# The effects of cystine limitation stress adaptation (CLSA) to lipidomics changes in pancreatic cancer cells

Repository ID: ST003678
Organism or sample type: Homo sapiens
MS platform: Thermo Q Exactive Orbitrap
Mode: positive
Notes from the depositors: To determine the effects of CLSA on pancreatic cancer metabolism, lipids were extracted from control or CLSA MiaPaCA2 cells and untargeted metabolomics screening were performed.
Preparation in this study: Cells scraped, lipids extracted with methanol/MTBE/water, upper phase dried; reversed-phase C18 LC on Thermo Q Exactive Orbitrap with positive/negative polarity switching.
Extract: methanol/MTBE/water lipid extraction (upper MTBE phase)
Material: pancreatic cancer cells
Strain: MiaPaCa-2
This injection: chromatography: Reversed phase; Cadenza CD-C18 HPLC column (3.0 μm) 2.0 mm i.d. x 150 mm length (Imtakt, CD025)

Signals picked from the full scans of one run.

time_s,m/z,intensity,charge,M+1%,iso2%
152,452.2490,1.4e6,-,-,-
152,277.1798,7.2e5,-,-,-
152,208.2061,7.1e5,-,-,-
152,432.2597,6.9e5,-,-,-
152,460.2906,6.3e5,-,-,-
152,324.2016,6.3e5,-,-,-
152,346.1860,6.2e5,-,-,-
152,257.2110,5.6e5,-,-,-
153,360.2743,3.7e6,1,14,-
153,412.3209,1.7e6,-,-,-
153,444.3683,1.7e6,-,-,-
153,370.2952,1.5e6,-,-,-
153,419.2833,1.3e6,-,-,-
153,315.2530,4.8e5,-,-,-
155,478.3216,5.5e6,1,43,-
155,144.1747,4.5e6,-,-,-
155,229.2275,1.6e6,-,-,-
155,226.2166,1.4e6,-,-,-
155,318.2639,1.4e6,-,-,-
155,365.1357,1.2e6,-,-,-
155,426.3580,6.2e5,-,-,-
155,253.2162,5.6e5,-,-,-
155,338.1813,3.6e5,-,-,-
157,402.2275,5.6e6,1,22,-
157,163.0753,5.5e6,-,-,-
157,430.2587,3.6e6,-,-,-
157,304.3142,3.1e6,-,-,-
157,848.6289,1.4e6,-,-,-
157,463.3096,5.8e5,-,-,-
157,167.1066,4.9e5,-,-,-
160,418.2798,3.4e6,-,-,-
160,416.2431,3.4e6,1,24,-
160,388.2118,3.0e6,-,-,-
160,371.2692,2.3e6,-,-,-
160,348.2379,2.1e6,-,-,-
160,451.3138,2.0e6,2,73,-
160,495.3398,1.6e6,-,-,-
160,378.2484,1.5e6,-,-,-
160,329.2221,4.5e5,-,-,-
162,270.1488,5.0e6,1,23,-
162,840.5679,3.7e6,1,55,-
162,314.2688,3.2e6,-,-,-
162,291.1928,3.0e6,-,-,-
162,358.2013,2.9e6,-,-,-
162,429.3009,2.6e6,-,-,-
162,155.1066,1.7e6,-,-,-
162,884.5933,1.4e6,-,-,-
162,433.3321,1.0e6,-,-,-
162,516.3529,7.1e5,-,-,-
162,348.2743,6.9e5,-,-,-
165,796.5418,6.0e6,1,52,-
165,372.2169,5.8e6,1,29,-
165,400.2481,5.3e6,-,-,-
165,330.1699,5.2e6,1,19,-
165,356.3158,4.7e6,1,30,-
165,386.2326,4.7e6,-,-,-
165,286.2376,4.2e6,-,-,-
165,342.3002,4.1e6,1,16,-
165,406.2800,2.4e6,-,-,-
165,259.1904,2.3e6,-,-,-
165,278.2326,2.2e6,-,-,-
165,390.2850,2.1e6,-,-,-
165,473.3269,1.9e6,-,-,-
165,334.2951,1.8e6,-,-,-
165,420.2958,1.4e6,-,-,-
165,362.3264,1.4e6,-,-,-
165,223.2057,1.3e6,-,-,-
165,270.2426,1.1e6,-,-,-
165,476.3222,1.1e6,-,-,-
165,360.3108,1.0e6,-,-,-
165,232.1908,1.0e6,-,-,-
165,379.2157,9.3e5,-,-,-
165,462.3536,8.5e5,-,-,-
165,906.6708,7.7e5,-,-,-
165,478.3015,7.7e5,-,-,-
165,422.2750,7.6e5,-,-,-
165,430.2804,7.0e5,-,-,-
165,504.3530,5.6e5,-,-,-
165,482.2598,5.6e5,-,-,-
165,327.0081,4.7e5,-,-,-
165,234.1851,3.9e5,-,-,-
167,372.2742,1.7e6,-,-,-
167,274.2376,1.2e6,-,-,-
167,464.3222,7.1e5,-,-,-
167,272.1856,7.0e5,-,-,-
167,152.0706,4.9e5,-,-,-
167,384.3470,4.8e5,-,-,-
170,428.3736,1.3e6,-,-,-
173,368.2924,5.7e6,-,-,-
173,271.2267,5.1e6,-,-,-
173,500.3714,4.0e6,-,-,-
173,486.3556,2.1e6,-,-,-
173,500.2773,9.2e5,-,-,-
175,337.2120,3.2e6,-,-,-
178,296.1854,5.8e6,-,-,-
178,265.1433,4.5e6,-,-,-
178,190.0499,3.6e6,-,-,-
178,595.2670,2.8e6,-,-,-
178,380.2283,1.7e6,-,-,-
178,488.3397,7.4e5,-,-,-
180,493.3135,4.8e6,-,-,-
180,279.3099,3.1e6,-,-,-
180,167.0339,2.3e6,-,-,-
182,449.2871,5.8e6,1,40,-
182,344.2795,3.3e6,-,-,-
182,509.2876,2.2e6,1,44,-
182,465.2614,1.9e6,-,-,-
183,405.2607,3.8e6,-,-,-
183,486.3791,2.1e6,-,-,-
183,274.1649,1.8e6,-,-,-
183,421.2349,1.7e6,1,41,-
183,371.2792,1.2e6,-,-,-
183,466.2648,1.1e6,-,-,-
183,352.2594,6.7e5,-,-,-
186,372.3108,3.5e6,-,-,-
186,528.4263,3.0e6,-,-,-
186,442.3527,3.0e6,-,-,-
186,331.0931,2.6e6,-,-,-
186,472.3635,2.0e6,-,-,-
186,456.3684,1.9e6,-,-,-
186,371.3265,1.8e6,-,-,-
186,520.3952,1.6e6,-,-,-
186,514.4104,1.5e6,-,-,-
186,500.3945,1.4e6,-,-,-
186,356.2429,9.7e5,-,-,-
186,390.3217,7.0e5,-,-,-
186,295.2268,5.6e5,-,-,-
188,484.3999,4.8e6,-,-,-
188,440.3736,2.4e6,-,-,-
188,428.3372,2.3e6,-,-,-
188,470.3841,1.7e6,-,-,-
188,412.3421,1.6e6,-,-,-
188,412.2694,1.2e6,-,-,-
188,300.2532,1.1e6,-,-,-
188,316.3209,9.9e5,-,-,-
188,402.2736,8.4e5,-,-,-
188,414.3580,6.2e5,-,-,-
188,167.1543,5.9e5,-,-,-
188,159.1938,5.4e5,-,-,-
188,328.2847,5.4e5,-,-,-
188,202.1803,4.9e5,-,-,-
188,173.2093,4.7e5,-,-,-
188,732.4312,4.3e5,-,-,-
191,398.3265,5.7e6,1,27,-
191,242.2842,2.1e6,-,-,-
191,568.3400,2.0e6,1,32,-
191,312.2532,1.9e6,-,-,-
191,426.3577,1.8e6,-,-,-
191,648.3380,1.5e6,1,35,-
191,396.3325,1.3e6,-,-,-
191,384.3107,1.2e6,-,-,-
191,396.3468,1.1e6,-,-,-
191,358.3315,9.6e5,-,-,-
191,358.2952,7.7e5,-,-,-
191,653.2931,6.2e5,-,-,-
191,516.3535,3.9e5,-,-,-
191,213.2325,3.9e5,-,-,-
194,468.3086,4.3e6,-,-,-
194,344.3157,1.1e6,-,-,-
194,182.9853,9.1e5,-,-,-
194,884.4063,7.3e5,-,-,-
194,604.3117,7.2e5,-,-,-
194,472.3996,6.8e5,-,-,-
194,416.3371,6.4e5,-,-,-
194,766.5310,6.1e5,-,-,-
194,454.3163,5.1e5,-,-,-
196,288.2533,5.0e6,1,18,-
196,253.2162,1.8e6,-,-,-
196,549.4160,1.7e6,2,68,-
196,352.3055,1.4e6,-,-,-
196,330.3003,1.3e6,-,-,-
196,325.2371,9.5e5,-,-,-
196,452.2765,7.9e5,-,-,-
196,235.2056,7.0e5,-,-,-
196,272.2300,5.9e5,-,-,-
196,548.2747,5.6e5,-,-,-
199,544.3399,4.5e6,1,33,-
199,308.2796,2.6e6,-,-,-
199,372.3473,2.0e6,1,19,-
199,283.2267,1.4e6,-,-,-
199,722.5053,9.6e5,-,-,-
199,276.2170,7.8e5,-,-,-
199,448.3419,7.6e5,-,-,-
199,504.3171,7.3e5,-,-,-
199,329.0052,6.8e5,-,-,-
199,402.3578,6.8e5,-,-,-
199,216.1959,6.4e5,-,-,-
202,315.1742,3.3e6,-,-,-
202,264.2533,2.6e6,-,-,-
202,416.2942,1.6e6,-,-,-
202,247.2267,1.6e6,-,-,-
202,316.1758,1.5e6,-,-,-
202,614.4472,1.2e6,-,-,-
202,452.3134,1.1e6,-,-,-
202,444.3674,8.7e5,-,-,-
202,258.2792,8.3e5,-,-,-
202,383.3268,6.3e5,-,-,-
202,430.3317,5.6e5,-,-,-
202,472.3273,3.9e5,-,-,-
205,634.4524,2.0e6,1,35,-
205,570.3556,1.5e6,1,49,-
205,678.4786,1.2e6,1,51,-
205,341.3160,1.2e6,-,-,-
205,360.2743,1.1e6,-,-,-
205,343.2477,1.0e6,-,-,-
205,474.3582,1.0e6,-,-,-
205,227.1278,7.2e5,-,-,-
207,590.4262,1.9e6,1,42,-
207,520.3400,1.4e6,1,53,-
207,424.3420,1.0e6,-,-,-
207,578.4369,1.0e6,2,83,-
207,428.3370,9.0e5,-,-,-
207,526.3950,8.2e5,-,-,-
207,570.4211,7.6e5,-,-,-
207,430.3490,7.2e5,-,-,-
207,805.3217,6.7e5,-,-,-
209,304.2998,5.4e6,-,-,-
209,546.4001,2.1e6,1,43,-
209,524.2742,1.1e6,-,-,-
209,361.2413,5.6e5,-,-,-
209,394.2586,5.3e5,-,-,-
209,360.3108,5.1e5,-,-,-
209,316.3212,4.2e5,-,-,-
213,319.2240,1.2e6,-,-,-
213,433.3428,5.3e5,-,-,-
213,227.2005,5.1e5,-,-,-
213,243.1954,4.5e5,-,-,-
213,229.1070,3.7e5,-,-,-
215,528.3088,5.4e6,1,30,-
215,356.3159,3.3e6,1,20,-
215,314.2688,3.1e6,1,24,-
215,384.3472,3.0e6,1,23,-
215,370.3316,2.4e6,1,32,-
215,279.2318,2.3e6,1,17,-
215,346.2951,2.1e6,1,19,-
215,502.3740,2.0e6,1,35,-
215,342.3002,1.7e6,1,21,-
215,329.2685,8.8e5,-,-,-
215,374.3266,8.0e5,-,-,-
215,530.2882,5.9e5,-,-,-
215,314.1962,4.7e5,-,-,-
215,569.5002,4.5e5,-,-,-
215,183.1380,4.1e5,-,-,-
215,482.3687,3.5e5,-,-,-
217,388.3420,1.4e6,1,24,-
217,430.3892,1.4e6,1,25,-
217,304.2482,1.3e6,-,-,-
217,564.3379,3.5e5,-,-,-
217,235.1692,3.5e5,-,-,-
217,272.2947,3.4e5,-,-,-
217,355.2954,3.4e5,-,-,-
220,458.3478,2.0e6,1,25,-
220,409.3425,1.0e6,-,-,-
220,456.3685,4.3e5,-,-,-
220,537.3464,3.9e5,-,-,-
220,550.2898,3.5e5,-,-,-
222,326.3781,3.7e6,1,29,-
222,414.3214,1.6e6,1,37,-
222,256.2634,8.6e5,-,-,-
222,184.9857,5.4e5,-,-,-
222,638.4029,4.1e5,-,-,-
222,186.1125,3.7e5,-,-,-
225,288.1743,2.1e6,1,30,-
225,432.3233,6.0e5,-,-,-
228,299.2580,1.3e6,-,-,-
228,412.3422,7.4e5,-,-,-
228,450.3576,4.3e5,-,-,-
228,320.2432,4.3e5,-,-,-
228,331.2309,3.9e5,-,-,-
228,201.1122,3.6e5,-,-,-
230,370.2952,1.0e6,-,-,-
230,326.2689,7.4e5,-,-,-
230,282.2791,7.0e5,-,-,-
230,358.3316,7.0e5,-,-,-
230,546.3568,6.7e5,-,-,-
230,180.1383,4.8e5,-,-,-
230,410.3469,4.4e5,-,-,-
233,300.2897,4.3e6,1,20,-
233,281.2951,3.6e6,1,17,-
233,302.2689,1.0e6,-,-,-
233,360.3623,6.6e5,-,-,-
233,482.3238,6.4e5,-,-,-
233,366.3215,6.1e5,-,-,-
233,419.3160,5.8e5,-,-,-
233,664.4184,5.7e5,-,-,-
233,534.3638,5.1e5,-,-,-
233,389.2729,3.8e5,-,-,-
233,364.2571,3.7e5,-,-,-
235,422.2901,1.4e6,-,-,-
235,506.3845,1.1e6,1,43,-
235,386.3629,9.2e5,-,-,-
235,322.2952,8.3e5,-,-,-
235,448.3272,8.0e5,-,-,-
235,607.4578,7.1e5,2,91,-
235,508.4001,5.5e5,-,-,-
235,382.3316,4.9e5,-,-,-
235,285.2424,4.7e5,-,-,-
235,209.2013,4.6e5,-,-,-
238,410.3629,1.4e6,-,-,-
238,228.2323,1.2e6,-,-,-
238,246.1336,1.1e6,-,-,-
238,444.3683,6.4e5,-,-,-
238,478.3531,5.3e5,-,-,-
238,328.3210,4.5e5,-,-,-
238,354.3001,4.1e5,-,-,-
238,456.4046,3.7e5,-,-,-
238,235.1692,3.6e5,-,-,-
241,402.3214,2.7e6,1,21,-
241,466.3292,2.6e6,1,27,-
241,486.4156,1.3e6,-,-,-
241,368.3160,7.1e5,-,-,-
241,518.3326,6.1e5,-,-,-
241,430.3531,6.1e5,-,-,-
241,465.3413,5.5e5,-,-,-
241,279.2794,5.0e5,-,-,-
241,319.2310,4.5e5,-,-,-
241,237.1697,4.5e5,-,-,-
243,458.3842,5.9e5,-,-,-
243,490.3375,5.8e5,-,-,-
243,288.2533,4.5e5,-,-,-
243,508.3404,4.1e5,-,-,-
243,335.2258,3.5e5,-,-,-
243,430.2435,3.5e5,-,-,-
243,272.2583,3.5e5,-,-,-
246,480.3170,6.9e5,-,-,-
246,480.2806,5.7e5,-,-,-
246,306.2275,5.2e5,-,-,-
246,167.1067,4.7e5,-,-,-
246,494.3325,4.4e5,-,-,-
246,424.3056,4.3e5,-,-,-
246,169.1700,3.8e5,-,-,-
246,422.3114,3.5e5,-,-,-
246,435.3587,3.5e5,-,-,-
249,410.2386,8.2e5,-,-,-
249,396.2230,7.9e5,-,-,-
249,323.1894,7.3e5,-,-,-
249,339.1415,6.3e5,-,-,-
249,438.2700,5.9e5,-,-,-
249,454.2647,5.6e5,-,-,-
249,366.2123,5.5e5,-,-,-
249,420.2227,5.1e5,-,-,-
249,330.3366,4.9e5,-,-,-
249,522.2912,4.6e5,-,-,-
249,327.1414,4.6e5,-,-,-
249,453.2524,4.5e5,-,-,-
249,308.1703,4.4e5,-,-,-
249,307.1945,4.4e5,-,-,-
249,291.1632,4.4e5,-,-,-
249,394.2073,4.2e5,-,-,-
249,257.2110,4.1e5,-,-,-
249,383.1676,4.1e5,-,-,-
249,413.1782,3.8e5,-,-,-
249,362.1810,3.7e5,-,-,-
249,566.3170,3.6e5,-,-,-
249,524.3067,3.6e5,-,-,-
251,309.2424,2.8e6,1,24,-
251,491.3609,2.0e6,1,27,-
251,360.3623,7.8e5,-,-,-
251,462.3426,7.8e5,-,-,-
251,482.2598,7.4e5,-,-,-
251,510.2911,7.4e5,-,-,-
251,324.2016,6.9e5,-,-,-
251,352.2610,6.1e5,-,-,-
251,405.3038,6.1e5,-,-,-
251,295.1153,4.8e5,-,-,-
251,406.2070,4.8e5,-,-,-
251,338.2172,4.6e5,-,-,-
251,418.3165,4.4e5,-,-,-
251,341.1570,4.1e5,-,-,-
254,284.3312,1.7e6,1,23,-
254,322.2224,1.1e6,-,-,-
254,336.2380,7.4e5,-,-,-
254,636.4783,6.3e5,2,59,-
254,566.3537,4.9e5,-,-,-
254,411.3664,4.8e5,-,-,-
254,552.3379,4.8e5,-,-,-
254,352.2329,4.5e5,-,-,-
254,644.4942,4.1e5,-,-,-
254,474.2699,4.0e5,-,-,-
254,414.2486,3.6e5,-,-,-
254,536.3071,3.5e5,-,-,-
257,449.3162,2.5e6,-,-,-
257,421.2851,2.3e6,-,-,-
257,435.3007,1.7e6,1,37,-
257,407.2694,9.9e5,-,-,-
257,328.2845,9.6e5,-,-,-
257,250.0861,9.1e5,-,-,-
257,396.3472,7.3e5,-,-,-
257,408.2965,6.8e5,-,-,-
257,502.3375,5.4e5,-,-,-
257,409.2263,4.3e5,-,-,-
257,243.1228,4.0e5,-,-,-
260,302.3054,8.9e5,-,-,-
260,416.3733,8.4e5,-,-,-
260,572.3708,7.2e5,-,-,-
260,315.2530,6.4e5,-,-,-
260,298.2742,5.3e5,-,-,-
260,314.1962,5.2e5,-,-,-
260,393.2673,3.9e5,-,-,-
262,332.2795,1.3e6,-,-,-
